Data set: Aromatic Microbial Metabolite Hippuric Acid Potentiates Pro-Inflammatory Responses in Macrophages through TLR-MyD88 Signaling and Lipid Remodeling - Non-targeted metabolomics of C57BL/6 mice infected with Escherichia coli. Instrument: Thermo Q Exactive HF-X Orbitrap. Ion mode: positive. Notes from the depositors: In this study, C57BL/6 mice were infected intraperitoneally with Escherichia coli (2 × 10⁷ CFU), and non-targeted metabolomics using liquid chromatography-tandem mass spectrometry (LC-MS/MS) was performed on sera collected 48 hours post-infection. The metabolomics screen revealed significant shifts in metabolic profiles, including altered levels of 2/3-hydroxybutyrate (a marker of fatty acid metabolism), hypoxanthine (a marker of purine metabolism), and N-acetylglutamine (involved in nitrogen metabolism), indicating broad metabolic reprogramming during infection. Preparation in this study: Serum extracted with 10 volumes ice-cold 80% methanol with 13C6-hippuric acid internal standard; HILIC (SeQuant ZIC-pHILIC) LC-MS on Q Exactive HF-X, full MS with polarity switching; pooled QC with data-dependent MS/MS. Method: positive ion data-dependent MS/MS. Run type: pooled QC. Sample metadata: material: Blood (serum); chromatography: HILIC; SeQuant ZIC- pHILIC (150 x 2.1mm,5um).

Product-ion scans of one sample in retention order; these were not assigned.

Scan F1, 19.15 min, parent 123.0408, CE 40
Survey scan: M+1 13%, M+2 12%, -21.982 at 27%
strong (>30%): 79.0544 81.0702 100.0247
medium (5-30%): 51.9089

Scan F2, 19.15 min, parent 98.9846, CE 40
strong (>30%): 98.9846
weak (<5%): 82.0654

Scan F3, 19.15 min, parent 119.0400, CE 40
strong (>30%): 91.0546
medium (5-30%): 71.8134

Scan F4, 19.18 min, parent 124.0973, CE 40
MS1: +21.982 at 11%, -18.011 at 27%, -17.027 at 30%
strong (>30%): 112.0397

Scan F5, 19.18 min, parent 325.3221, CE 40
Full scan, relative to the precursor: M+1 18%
strong (>30%): 57.0702 69.0700 116.0995 149.1481 170.2106 253.1499 280.9052 284.2943 307.1632

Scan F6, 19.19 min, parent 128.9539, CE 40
strong (>30%): 128.9538
medium (5-30%): 62.9822 83.0008

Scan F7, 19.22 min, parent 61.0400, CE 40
strong (>30%): 61.0400

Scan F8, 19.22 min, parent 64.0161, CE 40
strong (>30%): 55.6653 55.8269

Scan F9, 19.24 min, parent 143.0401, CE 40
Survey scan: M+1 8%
strong (>30%): 61.0712 89.9833 120.0243 128.0622

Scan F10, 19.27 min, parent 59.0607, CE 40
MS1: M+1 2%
strong (>30%): 59.0607

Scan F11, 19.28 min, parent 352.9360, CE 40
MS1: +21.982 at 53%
strong (>30%): 158.9611 176.9716
medium (5-30%): 98.9845
weak (<5%): 193.1331 283.1670

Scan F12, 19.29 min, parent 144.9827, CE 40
strong (>30%): 121.9666
medium (5-30%): 59.0567 62.9293
